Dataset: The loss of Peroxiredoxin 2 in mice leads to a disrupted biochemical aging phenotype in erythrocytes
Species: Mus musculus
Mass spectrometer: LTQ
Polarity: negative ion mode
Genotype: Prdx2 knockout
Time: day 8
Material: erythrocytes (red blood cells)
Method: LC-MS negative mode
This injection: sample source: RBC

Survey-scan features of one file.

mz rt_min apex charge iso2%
247.1 5.21 5.6e3 - -
373.7 5.21 4.1e3 - -
224.2 5.21 3.5e3 - -
778.1 5.21 2.9e3 - -
452.2 5.21 2.7e3 - -
555.6 5.21 2.6e3 - -
775.6 5.21 2.2e3 - -
534.2 5.21 1.8e3 - -
320.4 5.21 1.2e4 - -
245.1 5.21 1.1e4 - -
424.7 5.21 1.0e4 - -
393.1 5.21 8.0e3 - -
678.2 5.21 7.1e3 - -
384.3 5.21 6.1e3 - -
361.4 5.21 5.9e3 - -
809.1 5.21 5.3e3 - -
664.0 5.21 4.1e3 - -
246.1 5.21 3.9e3 - -
505.5 5.21 3.7e3 - -
807.3 5.21 2.9e3 - -
531.8 5.21 2.9e3 - -
740.3 5.21 2.7e3 - -
929.4 5.21 2.5e3 - -
420.1 5.21 2.4e3 - -
822.3 5.21 2.3e3 - -
557.5 5.21 2.1e3 - -
520.4 5.21 1.4e3 - -
423.4 5.22 6.4e3 - -
833.6 5.22 5.1e3 - -
366.3 5.22 4.9e3 - -
449.8 5.22 4.2e3 - -
819.9 5.22 3.6e3 - -
202.2 5.22 3.2e3 - -
680.2 5.22 2.3e3 - -
563.6 5.22 1.8e3 - -
640.5 5.22 1.6e3 - -
644.2 5.23 1.6e4 - -
235.3 5.23 1.5e4 - -
515.4 5.23 9.2e3 - -
650.0 5.23 4.8e3 - -
174.2 5.23 4.7e3 - -
511.3 5.23 4.2e3 - -
738.4 5.23 3.3e3 - -
220.2 5.23 3.0e3 - -
697.6 5.23 2.7e3 - -
504.5 5.23 2.5e3 - -
492.4 5.23 2.3e3 - -
315.3 5.24 1.3e4 - -
370.3 5.24 1.1e4 - -
369.3 5.24 8.8e3 - -
508.4 5.24 8.8e3 - -
654.2 5.24 6.0e3 - -
461.4 5.24 4.9e3 - -
519.3 5.24 4.8e3 - -
570.3 5.24 4.7e3 - -
760.5 5.24 1.4e4 1 -
338.4 5.24 9.6e3 - -
448.5 5.24 8.8e3 - -
438.2 5.24 7.1e3 - -
407.4 5.24 6.8e3 - -
421.2 5.24 4.2e3 - -
856.5 5.24 3.5e3 - -
434.4 5.24 3.4e3 - -
142.2 5.24 3.3e3 - -
719.6 5.24 2.8e3 - -
718.5 5.24 2.5e3 - -
487.4 5.25 1.3e4 - -
262.1 5.25 1.3e4 - -
828.0 5.25 1.1e4 - -
475.8 5.25 1.0e4 - -
152.2 5.25 9.9e3 - -
480.2 5.25 9.9e3 - -
473.1 5.25 9.6e3 - -
407.2 5.25 8.0e3 - -
483.3 5.25 7.9e3 1 -
177.2 5.25 6.8e3 - -
430.2 5.25 6.4e3 - -
100.2 5.25 5.8e3 - -
793.0 5.25 5.8e3 - -
491.3 5.25 5.1e3 - -
606.7 5.25 4.2e3 - -
408.4 5.25 4.0e3 - -
350.4 5.25 3.9e3 - -
766.5 5.25 3.7e3 - -
535.4 5.25 3.6e3 - -
771.9 5.25 3.4e3 - -
834.6 5.25 2.9e3 - -
523.4 5.25 2.8e3 - -
895.4 5.25 1.8e3 - -
464.6 5.26 1.6e4 1 -
432.6 5.26 1.0e4 - -
517.5 5.26 9.1e3 - -
845.7 5.26 7.8e3 - -
441.2 5.26 7.2e3 - -
758.4 5.26 6.1e3 - -
308.4 5.26 4.2e3 - -
352.4 5.26 4.1e3 - -
589.7 5.26 2.9e3 - -
597.5 5.26 2.6e3 - -
514.6 5.26 2.4e3 - -
567.6 5.26 2.4e3 - -
371.1 5.26 1.6e4 - -
357.9 5.26 1.5e4 - -
533.4 5.26 1.2e4 - -
431.0 5.26 1.1e4 - -
406.3 5.26 9.5e3 - -
486.3 5.26 6.8e3 - -
674.3 5.26 3.0e3 - -
502.6 5.26 3.0e3 - -
592.5 5.26 2.8e3 - -
872.4 5.26 2.4e3 - -
249.3 5.27 1.6e4 - -
197.2 5.27 1.3e4 - -
307.2 5.27 1.1e4 - -
378.4 5.27 4.8e3 - -
684.4 5.27 3.3e3 - -
561.4 5.28 1.6e4 - -
373.3 5.28 1.4e4 - -
860.5 5.28 1.3e4 1 -
530.3 5.28 1.3e4 1 -
286.4 5.28 1.3e4 - -
170.2 5.28 1.2e4 - -
765.4 5.28 1.2e4 - -
416.3 5.28 1.0e4 - -
437.0 5.28 9.9e3 - -
314.4 5.28 9.6e3 - -
431.4 5.28 9.1e3 - -
424.1 5.28 8.9e3 - -
126.2 5.28 6.7e3 - -
603.2 5.28 6.3e3 - -
160.2 5.28 5.4e3 - -
525.1 5.28 4.7e3 - -
611.7 5.28 4.6e3 - -
694.3 5.28 4.2e3 - -
671.7 5.28 3.5e3 - -
551.2 5.28 2.5e3 - -
611.1 5.29 1.6e4 - -
289.2 5.29 1.5e4 - -
857.6 5.29 1.5e4 - -
362.3 5.29 1.5e4 - -
272.3 5.29 1.4e4 - -
496.2 5.29 1.3e4 - -
436.2 5.29 1.2e4 - -
520.4 5.29 1.1e4 - -
376.0 5.29 1.1e4 - -
724.6 5.29 9.6e3 - -
117.1 5.29 9.5e3 - -
492.1 5.29 9.0e3 - -
607.9 5.29 9.0e3 - -
182.2 5.29 8.6e3 - -
621.9 5.29 8.4e3 - -
465.6 5.29 7.8e3 - -
660.1 5.29 7.4e3 - -
534.2 5.29 7.2e3 - -
738.5 5.29 4.6e3 - -
817.6 5.29 3.8e3 - -
944.0 5.29 3.4e3 - -
304.4 5.29 1.3e4 - -
639.7 5.29 1.3e4 - -
501.3 5.29 1.2e4 - -
361.2 5.29 1.1e4 - -
583.4 5.29 1.0e4 - -
745.2 5.29 8.3e3 - -
130.2 5.29 7.9e3 - -
887.8 5.29 7.1e3 - -
821.5 5.29 6.2e3 - -
622.6 5.29 5.5e3 - -
538.7 5.29 4.6e3 - -
708.6 5.29 4.0e3 - -
557.9 5.29 4.0e3 - -
716.2 5.29 3.7e3 - -
541.7 5.29 3.5e3 - -
193.3 5.30 9.4e3 - -
929.8 5.30 8.5e3 - -
176.3 5.30 6.9e3 - -
156.1 5.30 3.5e3 - -
267.3 5.31 1.5e4 - -
485.5 5.31 1.2e4 - -
415.2 5.31 1.1e4 - -
223.2 5.31 8.4e3 - -
875.4 5.31 7.8e3 - -
537.0 5.31 7.0e3 - -
418.5 5.31 6.3e3 - -
463.1 5.31 5.1e3 - -
540.8 5.31 4.4e3 - -
885.1 5.31 4.1e3 - -
507.4 5.31 3.6e3 - -
248.3 5.31 3.2e3 - -
608.7 5.31 1.2e4 - -
169.2 5.31 9.7e3 - -
663.8 5.31 6.5e3 - -
499.3 5.31 5.7e3 - -
804.2 5.31 3.0e3 - -
355.3 5.32 1.1e4 - -
389.3 5.32 9.1e3 - -
663.1 5.32 7.3e3 - -
226.4 5.32 7.0e3 - -
245.2 5.32 5.8e3 - -
655.1 5.32 5.3e3 - -
589.8 5.32 3.2e3 - -
266.3 5.32 1.5e4 - -
489.3 5.32 1.3e4 - -
374.2 5.32 1.3e4 - -
233.2 5.32 1.3e4 - -
457.5 5.32 1.2e4 - -
513.2 5.32 1.0e4 - -
514.2 5.32 6.0e3 - -
666.2 5.32 4.6e3 - -
142.2 5.32 3.3e3 - -
405.5 5.33 1.4e4 - -
369.1 5.33 7.8e3 - -
636.7 5.33 6.6e3 - -
118.1 5.33 5.3e3 - -
522.4 5.33 3.1e3 - -
888.5 5.33 2.8e3 - -
424.5 5.34 1.6e4 - -
314.3 5.34 1.6e4 - -
365.4 5.34 1.4e4 - -
468.6 5.34 1.4e4 - -
438.5 5.34 1.3e4 - -
870.4 5.34 9.0e3 - -
562.4 5.34 8.9e3 - -
234.2 5.34 7.0e3 - -
634.3 5.34 6.4e3 - -
154.2 5.34 6.3e3 - -
203.2 5.34 5.9e3 - -
220.4 5.34 5.8e3 - -
390.4 5.34 4.8e3 - -
723.6 5.34 4.6e3 - -
650.7 5.34 4.4e3 - -
470.2 5.34 1.4e4 - -
451.5 5.34 1.4e4 - -
440.3 5.34 1.4e4 - -
287.2 5.34 1.3e4 - -
196.2 5.34 1.3e4 - -
493.4 5.34 1.2e4 - -
504.6 5.34 1.2e4 - -
237.3 5.34 1.1e4 - -
588.6 5.34 9.8e3 - -
573.0 5.34 9.8e3 - -
571.8 5.34 9.0e3 - -
709.7 5.34 8.4e3 - -
450.5 5.34 6.0e3 - -
566.1 5.34 5.1e3 - -
478.2 5.34 4.9e3 - -
930.9 5.34 4.9e3 - -
622.7 5.35 1.4e4 - -
401.1 5.35 1.3e4 - -
502.2 5.35 1.2e4 - -
762.7 5.35 1.2e4 1 -
532.4 5.35 1.2e4 - -
480.6 5.35 1.0e4 - -
268.2 5.35 9.0e3 - -
488.5 5.35 8.5e3 - -
573.5 5.35 6.6e3 - -
484.3 5.35 6.6e3 - -
206.4 5.35 4.8e3 - -
310.3 5.35 4.7e3 - -
128.1 5.35 4.3e3 - -
224.3 5.35 4.2e3 - -
756.6 5.35 3.3e3 - -
918.8 5.36 8.9e3 - -
218.1 5.36 8.3e3 - -
472.2 5.36 6.0e3 - -
555.4 5.36 5.9e3 - -
688.6 5.36 4.6e3 - -
903.8 5.36 4.1e3 - -
323.3 5.36 1.3e4 - -
219.3 5.36 1.2e4 - -
496.3 5.36 9.8e3 - -
361.3 5.36 8.7e3 - -
820.3 5.36 8.6e3 1 -
479.4 5.36 7.4e3 - -
236.2 5.36 4.0e3 - -
140.2 5.36 4.0e3 - -
898.6 5.36 3.9e3 - -
392.5 5.37 1.5e4 - -
427.3 5.37 1.4e4 - -
363.6 5.37 8.8e3 - -
217.3 5.37 8.7e3 - -
607.3 5.37 8.5e3 - -
565.3 5.37 6.8e3 - -
598.2 5.37 5.4e3 - -
542.8 5.37 4.4e3 - -
265.3 5.37 1.2e4 - -
420.5 5.37 1.0e4 - -
622.4 5.37 1.0e4 - -
623.2 5.37 9.9e3 1 -
437.6 5.37 9.2e3 - -
162.1 5.37 8.2e3 - -
658.1 5.37 7.4e3 - -
416.4 5.37 7.0e3 - -
658.7 5.37 6.5e3 - -
287.6 5.37 6.2e3 - -
570.6 5.37 6.0e3 - -
510.5 5.37 4.5e3 - -
679.1 5.37 4.1e3 - -
641.0 5.37 3.2e3 - -
437.3 5.38 1.4e4 - -
508.2 5.38 1.1e4 - -
382.5 5.38 8.9e3 - -
272.4 5.38 7.9e3 - -
391.4 5.38 6.6e3 - -
540.6 5.38 6.4e3 - -
538.2 5.38 6.1e3 - -
174.3 5.38 4.4e3 - -
524.8 5.38 2.9e3 - -
335.4 5.39 1.5e4 - -
425.3 5.39 1.4e4 - -
397.4 5.39 1.2e4 - -
432.4 5.39 8.9e3 - -
528.4 5.39 8.7e3 - -
362.8 5.39 8.5e3 - -
487.4 5.39 7.7e3 - -
870.1 5.39 6.2e3 - -
605.8 5.39 6.0e3 - -
535.5 5.39 5.8e3 - -
524.3 5.39 4.0e3 - -
616.8 5.39 3.9e3 - -
455.3 5.39 1.4e4 - -
656.9 5.39 1.1e4 - -
520.5 5.39 1.1e4 - -
694.3 5.39 9.3e3 - -
484.6 5.39 7.8e3 - -
537.3 5.39 7.0e3 - -
788.8 5.39 6.6e3 - -
434.5 5.39 6.6e3 - -
887.5 5.39 6.4e3 - -
667.5 5.39 5.1e3 - -
732.6 5.39 3.7e3 - -
922.4 5.39 3.6e3 - -
796.5 5.39 2.6e3 - -
355.3 5.40 1.6e4 - -
530.5 5.40 6.9e3 - -
650.7 5.40 6.6e3 - -
738.5 5.40 6.2e3 - -
377.5 5.40 6.1e3 - -
591.5 5.40 5.6e3 - -
527.5 5.40 5.5e3 - -
495.4 5.40 5.2e3 - -
464.0 5.40 5.1e3 - -
589.8 5.40 5.0e3 - -
525.5 5.40 4.7e3 - -
710.5 5.40 4.1e3 - -
580.6 5.40 3.5e3 - -
861.7 5.40 1.2e4 - -
645.3 5.40 9.6e3 - -
195.2 5.40 8.3e3 - -
414.4 5.40 8.3e3 - -
111.1 5.40 7.8e3 - -
595.4 5.40 7.5e3 - -
636.0 5.40 6.5e3 - -
894.5 5.40 6.3e3 - -
692.0 5.40 5.2e3 - -
684.5 5.40 4.9e3 - -
462.5 5.40 4.9e3 - -
264.2 5.40 3.7e3 - -
454.5 5.41 1.5e4 - -
310.6 5.41 1.3e4 - -
410.8 5.41 1.2e4 - -
210.2 5.41 9.8e3 - -
529.3 5.41 8.5e3 - -
666.5 5.41 8.3e3 - -
499.4 5.41 8.2e3 - -
638.8 5.41 7.6e3 - -
206.2 5.41 7.0e3 - -
531.4 5.41 7.0e3 - -
546.4 5.41 6.0e3 - -
886.6 5.41 5.6e3 - -
263.4 5.41 4.7e3 - -
682.7 5.41 4.4e3 - -
362.3 5.41 4.4e3 - -
566.5 5.41 4.0e3 - -
601.6 5.41 3.4e3 - -
244.2 5.42 1.4e4 - -
854.0 5.42 8.5e3 - -
370.5 5.42 8.3e3 - -
678.5 5.42 7.7e3 - -
108.0 5.42 7.4e3 - -
680.8 5.42 7.2e3 - -
358.5 5.42 6.9e3 - -
695.3 5.42 5.7e3 - -
772.3 5.42 5.3e3 - -
126.2 5.42 4.5e3 - -
819.3 5.42 4.4e3 - -
889.1 5.42 4.2e3 - -
657.3 5.42 4.2e3 - -
677.5 5.42 3.3e3 - -
444.2 5.42 3.3e3 - -
523.7 5.42 2.8e3 - -
357.3 5.42 1.5e4 - -
389.1 5.42 1.4e4 - -
544.3 5.42 1.4e4 - -
393.5 5.42 1.1e4 - -
647.6 5.42 8.5e3 - -
585.4 5.42 7.3e3 - -
722.6 5.42 6.7e3 - -
661.7 5.42 6.3e3 - -
590.6 5.42 6.3e3 - -
862.7 5.42 5.9e3 - -
